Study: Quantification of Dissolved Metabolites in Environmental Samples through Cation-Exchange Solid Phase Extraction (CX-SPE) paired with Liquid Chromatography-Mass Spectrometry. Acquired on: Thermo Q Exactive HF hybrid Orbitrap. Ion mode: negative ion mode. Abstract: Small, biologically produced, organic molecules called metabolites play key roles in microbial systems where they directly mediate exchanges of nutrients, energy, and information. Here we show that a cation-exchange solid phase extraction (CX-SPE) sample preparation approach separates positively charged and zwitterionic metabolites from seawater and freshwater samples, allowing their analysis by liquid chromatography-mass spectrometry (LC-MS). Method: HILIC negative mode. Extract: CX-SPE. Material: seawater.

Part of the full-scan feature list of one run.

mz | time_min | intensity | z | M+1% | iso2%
179.057 | 5.21 | 5.8e4 | - | - | -
212.134 | 5.21 | 5.7e4 | - | - | -
252.101 | 5.21 | 4.6e4 | - | - | -
178.062 | 5.21 | 4.6e4 | - | - | -
137.071 | 5.21 | 4.0e4 | - | - | -
192.089 | 5.21 | 3.8e4 | - | - | -
111.055 | 5.22 | 3.1e5 | - | - | -
107.024 | 5.22 | 2.9e5 | - | - | -
108.056 | 5.22 | 2.9e5 | - | - | -
172.062 | 5.22 | 2.9e5 | - | - | -
138.067 | 5.22 | 2.8e5 | - | - | -
96.056 | 5.22 | 2.8e5 | - | - | -
175.062 | 5.22 | 2.7e5 | - | - | -
123.067 | 5.22 | 2.6e5 | - | - | -
162.067 | 5.22 | 2.6e5 | - | - | -
173.083 | 5.22 | 2.6e5 | - | - | -
162.078 | 5.22 | 2.6e5 | - | - | -
108.019 | 5.22 | 2.6e5 | - | - | -
99.019 | 5.22 | 2.5e5 | - | - | -
93.008 | 5.22 | 2.4e5 | - | - | -
177.078 | 5.22 | 2.4e5 | - | - | -
146.072 | 5.22 | 2.4e5 | - | - | -
134.072 | 5.22 | 2.3e5 | - | - | -
65.997 | 5.22 | 2.3e5 | - | - | -
144.056 | 5.22 | 2.2e5 | - | - | -
116.025 | 5.22 | 2.1e5 | - | - | -
149.046 | 5.22 | 2.1e5 | - | - | -
135.067 | 5.22 | 2.0e5 | - | - | -
69.008 | 5.22 | 2.0e5 | - | - | -
121.040 | 5.22 | 1.8e5 | - | - | -
198.079 | 5.22 | 1.8e5 | - | - | -
97.040 | 5.22 | 1.8e5 | - | - | -
161.083 | 5.22 | 1.8e5 | - | - | -
189.078 | 5.22 | 1.8e5 | - | - | -
160.062 | 5.22 | 1.8e5 | - | - | -
67.029 | 5.22 | 1.6e5 | - | - | -
184.063 | 5.22 | 1.6e5 | - | - | -
161.046 | 5.22 | 1.6e5 | - | - | -
202.074 | 5.22 | 1.5e5 | - | - | -
89.014 | 5.22 | 1.5e5 | - | - | -
187.062 | 5.22 | 1.5e5 | - | - | -
216.089 | 5.22 | 1.4e5 | - | - | -
210.079 | 5.22 | 1.4e5 | - | - | -
119.061 | 5.22 | 1.4e5 | - | - | -
200.094 | 5.22 | 1.3e5 | - | - | -
160.051 | 5.22 | 1.3e5 | - | - | -
79.029 | 5.22 | 1.3e5 | - | - | -
104.024 | 5.22 | 1.3e5 | - | - | -
190.073 | 5.22 | 1.3e5 | - | - | -
183.067 | 5.22 | 1.2e5 | - | - | -
135.056 | 5.22 | 1.2e5 | - | - | -
225.090 | 5.22 | 1.2e5 | - | - | -
125.035 | 5.22 | 1.2e5 | - | - | -
173.046 | 5.22 | 1.2e5 | - | - | -
146.035 | 5.22 | 1.2e5 | - | - | -
174.078 | 5.22 | 1.1e5 | - | - | -
185.083 | 5.22 | 1.1e5 | - | - | -
76.987 | 5.22 | 1.0e5 | - | - | -
94.040 | 5.22 | 1.0e5 | - | - | -
119.024 | 5.22 | 1.0e5 | - | - | -
111.019 | 5.22 | 1.0e5 | - | - | -
84.019 | 5.22 | 9.8e4 | - | - | -
135.031 | 5.22 | 9.8e4 | - | - | -
74.024 | 5.22 | 9.8e4 | - | - | -
156.056 | 5.22 | 9.1e4 | - | - | -
165.078 | 5.22 | 8.9e4 | - | - | -
211.074 | 5.22 | 8.8e4 | - | - | -
164.082 | 5.22 | 8.8e4 | - | - | -
148.062 | 5.22 | 8.7e4 | - | - | -
188.094 | 5.22 | 8.6e4 | - | - | -
95.060 | 5.22 | 8.3e4 | - | - | -
204.089 | 5.22 | 7.8e4 | - | - | -
98.035 | 5.22 | 7.8e4 | - | - | -
147.031 | 5.22 | 7.8e4 | - | - | -
201.089 | 5.22 | 7.7e4 | - | - | -
158.072 | 5.22 | 7.6e4 | - | - | -
152.046 | 5.22 | 7.5e4 | - | - | -
115.029 | 5.22 | 7.5e4 | - | - | -
188.057 | 5.22 | 7.4e4 | - | - | -
122.072 | 5.22 | 7.4e4 | - | - | -
174.067 | 5.22 | 7.3e4 | - | - | -
142.040 | 5.22 | 7.1e4 | - | - | -
76.003 | 5.22 | 7.0e4 | - | - | -
243.100 | 5.22 | 7.0e4 | - | - | -
155.036 | 5.22 | 7.0e4 | - | - | -
227.105 | 5.22 | 6.9e4 | - | - | -
187.074 | 5.22 | 6.7e4 | - | - | -
117.045 | 5.22 | 6.7e4 | - | - | -
84.044 | 5.22 | 6.7e4 | - | - | -
230.105 | 5.22 | 6.6e4 | - | - | -
164.046 | 5.22 | 6.5e4 | - | - | -
176.057 | 5.22 | 6.4e4 | - | - | -
139.051 | 5.22 | 6.4e4 | - | - | -
205.073 | 5.22 | 6.2e4 | - | - | -
200.058 | 5.22 | 6.2e4 | - | - | -
176.083 | 5.22 | 6.2e4 | - | - | -
189.089 | 5.22 | 6.0e4 | - | - | -
150.030 | 5.22 | 5.9e4 | - | - | -
112.051 | 5.22 | 5.5e4 | - | - | -
125.071 | 5.22 | 5.3e4 | - | - | -
191.057 | 5.22 | 5.3e4 | - | - | -
182.047 | 5.22 | 5.2e4 | - | - | -
172.051 | 5.22 | 4.5e4 | - | - | -
96.044 | 5.22 | 4.1e4 | - | - | -
61.998 | 5.24 | 1.1e5 | - | - | -
242.105 | 5.24 | 5.8e4 | - | - | -
93.020 | 5.24 | 4.7e4 | - | - | -
214.109 | 5.24 | 4.0e4 | - | - | -
198.954 | 5.24 | 3.7e4 | - | - | -
114.935 | 5.29 | 3.3e5 | - | - | -
172.122 | 5.29 | 7.7e4 | - | - | -
99.044 | 5.29 | 4.4e4 | - | - | -
148.113 | 5.30 | 5.9e4 | - | - | -
138.030 | 5.30 | 5.8e4 | - | - | -
90.009 | 5.32 | 2.6e5 | - | - | -
93.008 | 5.32 | 2.1e5 | - | - | -
198.078 | 5.32 | 2.0e5 | - | - | -
89.014 | 5.32 | 1.3e5 | - | - | -
115.029 | 5.32 | 7.2e4 | - | - | -
127.076 | 5.32 | 4.4e4 | - | - | -
207.050 | 5.32 | 4.3e4 | - | - | -
71.013 | 5.33 | 6.6e4 | - | - | -
378.146 | 5.35 | 6.1e4 | - | - | -
199.062 | 5.35 | 4.1e4 | - | - | -
161.035 | 5.36 | 7.3e4 | - | - | -
95.984 | 5.36 | 4.6e4 | - | - | -
228.070 | 5.36 | 3.8e4 | - | - | -
187.007 | 5.38 | 2.3e5 | - | - | -
110.024 | 5.38 | 1.0e5 | - | - | -
260.130 | 5.38 | 6.3e4 | - | - | -
167.053 | 5.40 | 1.3e5 | - | - | -
177.078 | 5.41 | 2.2e5 | - | - | -
123.067 | 5.41 | 2.2e5 | - | - | -
189.078 | 5.41 | 2.1e5 | - | - | -
172.062 | 5.41 | 2.0e5 | - | - | -
134.071 | 5.41 | 1.9e5 | - | - | -
149.046 | 5.41 | 1.8e5 | - | - | -
121.040 | 5.41 | 1.8e5 | - | - | -
108.019 | 5.41 | 1.8e5 | - | - | -
160.062 | 5.41 | 1.3e5 | - | - | -
135.056 | 5.41 | 1.2e5 | - | - | -
191.094 | 5.41 | 8.4e4 | - | - | -
109.051 | 5.41 | 7.8e4 | - | - | -
176.057 | 5.41 | 6.3e4 | - | - | -
146.055 | 5.41 | 5.3e4 | - | - | -
140.046 | 5.41 | 5.0e4 | - | - | -
193.073 | 5.41 | 4.8e4 | - | - | -
147.056 | 5.41 | 4.1e4 | - | - | -
241.085 | 5.41 | 3.9e4 | - | - | -
227.318 | 5.43 | 4.9e4 | - | - | -
114.935 | 5.44 | 3.2e5 | - | - | -
212.132 | 5.46 | 6.4e4 | - | - | -
137.046 | 5.47 | 5.5e4 | - | - | -
187.073 | 5.47 | 5.1e4 | - | - | -
94.997 | 5.49 | 4.9e4 | - | - | -
326.188 | 5.51 | 5.2e4 | - | - | -
162.030 | 5.51 | 4.2e4 | - | - | -
113.060 | 5.52 | 6.2e4 | - | - | -
157.086 | 5.52 | 5.0e4 | - | - | -
194.906 | 5.55 | 8.1e4 | - | - | -
94.963 | 5.55 | 4.1e4 | - | - | -
222.970 | 5.55 | 4.0e4 | - | - | -
154.025 | 5.55 | 3.8e4 | - | - | -
126.904 | 5.57 | 4.2e4 | - | - | -
134.072 | 5.58 | 1.3e5 | - | - | -
129.091 | 5.58 | 9.0e4 | - | - | -
227.058 | 5.58 | 4.9e4 | - | - | -
116.034 | 5.58 | 4.5e4 | - | - | -
226.181 | 5.58 | 4.3e4 | - | - | -
122.035 | 5.60 | 2.3e5 | - | - | -
108.056 | 5.60 | 2.3e5 | - | - | -
90.009 | 5.60 | 1.9e5 | - | - | -
116.024 | 5.60 | 1.5e5 | - | - | -
76.987 | 5.60 | 1.1e5 | - | - | -
89.013 | 5.60 | 1.0e5 | - | - | -
79.029 | 5.60 | 9.0e4 | - | - | -
237.090 | 5.60 | 5.3e4 | - | - | -
283.629 | 5.60 | 4.9e4 | - | - | -
229.084 | 5.60 | 4.2e4 | - | - | -
108.019 | 5.63 | 1.1e5 | - | - | -
84.027 | 5.63 | 6.4e4 | - | - | -
115.050 | 5.63 | 3.7e4 | - | - | -
198.079 | 5.65 | 1.2e5 | - | - | -
167.053 | 5.65 | 1.1e5 | - | - | -
110.939 | 5.66 | 3.9e4 | - | - | -
158.126 | 5.68 | 5.6e4 | - | - | -
61.027 | 5.68 | 5.5e4 | - | - | -
171.831 | 5.68 | 3.9e4 | - | - | -
61.017 | 5.69 | 1.3e5 | - | - | -
297.154 | 5.69 | 8.7e4 | - | - | -
221.985 | 5.69 | 5.2e4 | - | - | -
152.035 | 5.69 | 4.1e4 | - | - | -
78.966 | 5.71 | 2.2e5 | - | - | -
228.205 | 5.71 | 4.7e4 | - | - | -
94.963 | 5.71 | 4.2e4 | - | - | -
191.010 | 5.73 | 4.5e4 | - | - | -
90.027 | 5.76 | 5.3e4 | - | - | -
95.984 | 5.76 | 4.5e4 | - | - | -
386.183 | 5.76 | 4.2e4 | - | - | -
185.154 | 5.76 | 3.9e4 | - | - | -
127.039 | 5.77 | 3.8e4 | - | - | -
183.005 | 5.82 | 7.6e4 | - | - | -
107.060 | 5.82 | 5.1e4 | - | - | -
185.046 | 5.83 | 6.2e4 | - | - | -
84.019 | 5.83 | 6.0e4 | - | - | -
168.030 | 5.83 | 4.3e4 | - | - | -
191.094 | 5.83 | 3.9e4 | - | - | -
204.089 | 5.85 | 4.2e4 | - | - | -
213.186 | 5.85 | 3.9e4 | - | - | -
215.129 | 5.87 | 4.5e4 | - | - | -
114.935 | 5.88 | 3.3e5 | - | - | -
212.131 | 5.88 | 4.9e4 | - | - | -
228.070 | 5.88 | 3.8e4 | - | - | -
61.018 | 5.90 | 6.8e4 | - | - | -
61.001 | 5.91 | 3.2e5 | - | - | -
97.999 | 5.91 | 2.4e5 | - | - | -
167.836 | 5.91 | 5.7e4 | - | - | -
212.134 | 5.91 | 4.7e4 | - | - | -
91.039 | 5.93 | 7.3e4 | - | - | -
137.024 | 5.93 | 4.0e4 | - | - | -
226.010 | 5.95 | 4.8e4 | - | - | -
125.899 | 5.95 | 4.3e4 | - | - | -
61.017 | 5.96 | 1.1e5 | - | - | -
61.036 | 5.96 | 6.2e4 | - | - | -
154.087 | 5.98 | 1.3e5 | - | - | -
95.068 | 5.98 | 6.5e4 | - | - | -
212.017 | 5.98 | 5.8e4 | - | - | -
211.277 | 5.98 | 5.5e4 | - | - | -
227.316 | 5.98 | 5.2e4 | - | - | -
94.962 | 5.98 | 5.1e4 | - | - | -
176.986 | 5.98 | 5.0e4 | - | - | -
312.173 | 5.98 | 4.4e4 | - | - | -
101.035 | 5.98 | 4.1e4 | - | - | -
101.023 | 5.99 | 1.4e5 | - | - | -
61.027 | 5.99 | 6.0e4 | - | - | -
225.077 | 5.99 | 5.0e4 | - | - | -
166.014 | 5.99 | 4.2e4 | - | - | -
366.036 | 5.99 | 3.9e4 | - | - | -
76.987 | 6.01 | 6.7e4 | - | - | -
109.051 | 6.02 | 8.6e4 | - | - | -
138.030 | 6.02 | 5.4e4 | - | - | -
68.024 | 6.02 | 4.8e4 | - | - | -
108.995 | 6.02 | 4.1e4 | - | - | -
137.071 | 6.02 | 4.0e4 | - | - | -
123.019 | 6.04 | 5.0e4 | - | - | -
134.072 | 6.05 | 1.4e5 | - | - | -
79.029 | 6.05 | 9.9e4 | - | - | -
165.078 | 6.05 | 8.0e4 | - | - | -
98.035 | 6.05 | 7.6e4 | - | - | -
84.019 | 6.05 | 7.6e4 | - | - | -
92.033 | 6.05 | 7.4e4 | - | - | -
110.043 | 6.05 | 7.3e4 | - | - | -
178.062 | 6.05 | 5.4e4 | - | - | -
189.089 | 6.05 | 4.8e4 | - | - | -
61.003 | 6.05 | 4.6e4 | - | - | -
140.062 | 6.05 | 4.2e4 | - | - | -
134.055 | 6.05 | 3.8e4 | - | - | -
116.934 | 6.07 | 1.6e5 | - | - | -
243.088 | 6.07 | 4.1e4 | - | - | -
100.960 | 6.08 | 4.5e4 | - | - | -
269.104 | 6.08 | 4.4e4 | - | - | -
78.973 | 6.08 | 4.2e4 | - | - | -
68.013 | 6.10 | 3.4e5 | - | - | -
122.035 | 6.10 | 2.8e5 | - | - | -
175.062 | 6.10 | 2.8e5 | - | - | -
90.009 | 6.10 | 2.8e5 | - | - | -
177.078 | 6.10 | 2.5e5 | - | - | -
96.056 | 6.10 | 2.5e5 | - | - | -
144.056 | 6.10 | 2.5e5 | - | - | -
66.009 | 6.10 | 2.5e5 | - | - | -
172.062 | 6.10 | 2.4e5 | - | - | -
173.083 | 6.10 | 2.4e5 | - | - | -
107.024 | 6.10 | 2.3e5 | - | - | -
146.072 | 6.10 | 2.2e5 | - | - | -
116.025 | 6.10 | 2.1e5 | - | - | -
198.079 | 6.10 | 2.1e5 | - | - | -
93.008 | 6.10 | 2.0e5 | - | - | -
89.014 | 6.10 | 1.8e5 | - | - | -
123.067 | 6.10 | 1.7e5 | - | - | -
65.997 | 6.10 | 1.7e5 | - | - | -
216.089 | 6.10 | 1.7e5 | - | - | -
187.062 | 6.10 | 1.6e5 | - | - | -
161.083 | 6.10 | 1.6e5 | - | - | -
202.074 | 6.10 | 1.5e5 | - | - | -
184.062 | 6.10 | 1.5e5 | - | - | -
190.073 | 6.10 | 1.4e5 | - | - | -
174.078 | 6.10 | 1.4e5 | - | - | -
161.046 | 6.10 | 1.2e5 | - | - | -
119.061 | 6.10 | 1.2e5 | - | - | -
133.040 | 6.10 | 1.1e5 | - | - | -
210.079 | 6.10 | 1.1e5 | - | - | -
183.067 | 6.10 | 1.1e5 | - | - | -
135.056 | 6.10 | 1.1e5 | - | - | -
160.062 | 6.10 | 1.1e5 | - | - | -
188.094 | 6.10 | 1.1e5 | - | - | -
146.035 | 6.10 | 1.0e5 | - | - | -
156.056 | 6.10 | 1.0e5 | - | - | -
119.024 | 6.10 | 9.9e4 | - | - | -
158.047 | 6.10 | 9.6e4 | - | - | -
174.067 | 6.10 | 9.1e4 | - | - | -
188.058 | 6.10 | 8.9e4 | - | - | -
158.072 | 6.10 | 8.9e4 | - | - | -
142.040 | 6.10 | 8.5e4 | - | - | -
117.045 | 6.10 | 8.3e4 | - | - | -
135.030 | 6.10 | 8.2e4 | - | - | -
94.040 | 6.10 | 8.0e4 | - | - | -
228.089 | 6.10 | 7.6e4 | - | - | -
115.029 | 6.10 | 7.6e4 | - | - | -
203.094 | 6.10 | 7.5e4 | - | - | -
227.105 | 6.10 | 7.3e4 | - | - | -
151.062 | 6.10 | 7.2e4 | - | - | -
243.100 | 6.10 | 6.9e4 | - | - | -
211.074 | 6.10 | 6.8e4 | - | - | -
223.074 | 6.10 | 6.7e4 | - | - | -
147.031 | 6.10 | 6.4e4 | - | - | -
176.083 | 6.10 | 6.3e4 | - | - | -
149.083 | 6.10 | 6.2e4 | - | - | -
218.105 | 6.10 | 5.8e4 | - | - | -
155.035 | 6.10 | 5.8e4 | - | - | -
199.062 | 6.10 | 5.5e4 | - | - | -
146.046 | 6.10 | 5.3e4 | - | - | -
176.057 | 6.10 | 5.1e4 | - | - | -
200.057 | 6.10 | 4.9e4 | - | - | -
241.085 | 6.10 | 4.9e4 | - | - | -
158.055 | 6.10 | 4.8e4 | - | - | -
240.089 | 6.10 | 4.6e4 | - | - | -
215.093 | 6.10 | 4.6e4 | - | - | -
182.047 | 6.10 | 4.6e4 | - | - | -
217.084 | 6.10 | 4.3e4 | - | - | -
205.073 | 6.10 | 3.8e4 | - | - | -
83.043 | 6.10 | 3.8e4 | - | - | -
95.024 | 6.12 | 2.4e5 | - | - | -
111.056 | 6.12 | 2.0e5 | - | - | -
135.067 | 6.12 | 2.0e5 | - | - | -
162.067 | 6.12 | 2.0e5 | - | - | -
108.019 | 6.12 | 1.4e5 | - | - | -
69.008 | 6.12 | 1.0e5 | - | - | -
204.089 | 6.12 | 8.8e4 | - | - | -
191.057 | 6.12 | 6.0e4 | - | - | -
126.030 | 6.12 | 4.6e4 | - | - | -
242.105 | 6.12 | 4.5e4 | - | - | -
162.078 | 6.13 | 1.9e5 | - | - | -
189.078 | 6.13 | 1.7e5 | - | - | -
149.046 | 6.13 | 1.6e5 | - | - | -
134.072 | 6.13 | 1.5e5 | - | - | -
225.090 | 6.13 | 1.2e5 | - | - | -
191.094 | 6.13 | 1.0e5 | - | - | -
132.867 | 6.13 | 9.3e4 | - | - | -
201.089 | 6.13 | 6.5e4 | - | - | -
61.017 | 6.13 | 5.9e4 | - | - | -
187.073 | 6.13 | 5.9e4 | - | - | -
255.101 | 6.13 | 5.4e4 | - | - | -
237.090 | 6.13 | 5.1e4 | - | - | -
252.101 | 6.13 | 4.3e4 | - | - | -
176.094 | 6.13 | 4.0e4 | - | - | -
193.073 | 6.13 | 3.9e4 | - | - | -
285.272 | 6.13 | 3.8e4 | - | - | -
251.106 | 6.13 | 3.7e4 | - | - | -
114.935 | 6.15 | 3.1e5 | - | - | -
179.057 | 6.15 | 4.7e4 | - | - | -
172.991 | 6.18 | 1.1e5 | - | - | -
258.922 | 6.18 | 5.2e4 | - | - | -
101.023 | 6.19 | 1.1e5 | - | - | -
157.012 | 6.19 | 4.2e4 | - | - | -
114.935 | 6.21 | 3.0e5 | - | - | -
212.132 | 6.24 | 6.0e4 | - | - | -
254.014 | 6.26 | 5.7e4 | - | - | -
215.998 | 6.26 | 4.5e4 | - | - | -
239.141 | 6.27 | 1.4e5 | - | - | -
238.128 | 6.27 | 7.3e4 | - | - | -
207.050 | 6.29 | 4.1e4 | - | - | -
156.944 | 6.29 | 3.8e4 | - | - | -
114.935 | 6.30 | 2.9e5 | - | - | -
156.066 | 6.32 | 8.4e4 | - | - | -
136.051 | 6.33 | 2.8e5 | - | - | -
163.062 | 6.33 | 2.5e5 | - | - | -
148.051 | 6.33 | 2.5e5 | 1 | 11 | -
186.078 | 6.33 | 2.0e5 | - | - | -
122.035 | 6.33 | 1.7e5 | - | - | -
138.067 | 6.33 | 1.6e5 | - | - | -
135.067 | 6.33 | 1.6e5 | - | - | -
177.078 | 6.33 | 1.5e5 | - | - | -
162.078 | 6.33 | 1.3e5 | - | - | -
121.040 | 6.33 | 1.3e5 | - | - | -
144.056 | 6.33 | 1.3e5 | - | - | -
65.997 | 6.33 | 1.2e5 | - | - | -
134.072 | 6.33 | 1.2e5 | - | - | -
123.067 | 6.33 | 1.1e5 | - | - | -
108.019 | 6.33 | 1.1e5 | - | - | -
216.089 | 6.33 | 8.1e4 | - | - | -
76.987 | 6.33 | 5.3e4 | - | - | -
204.089 | 6.33 | 5.0e4 | - | - | -
137.046 | 6.33 | 4.6e4 | - | - | -
179.057 | 6.33 | 3.7e4 | - | - | -
94.040 | 6.33 | 3.7e4 | - | - | -
147.067 | 6.35 | 3.0e5 | 1 | 9 | -
66.009 | 6.35 | 1.9e5 | - | - | -
200.094 | 6.35 | 1.1e5 | - | - | -
191.094 | 6.35 | 5.9e4 | - | - | -
93.045 | 6.35 | 5.3e4 | - | - | -
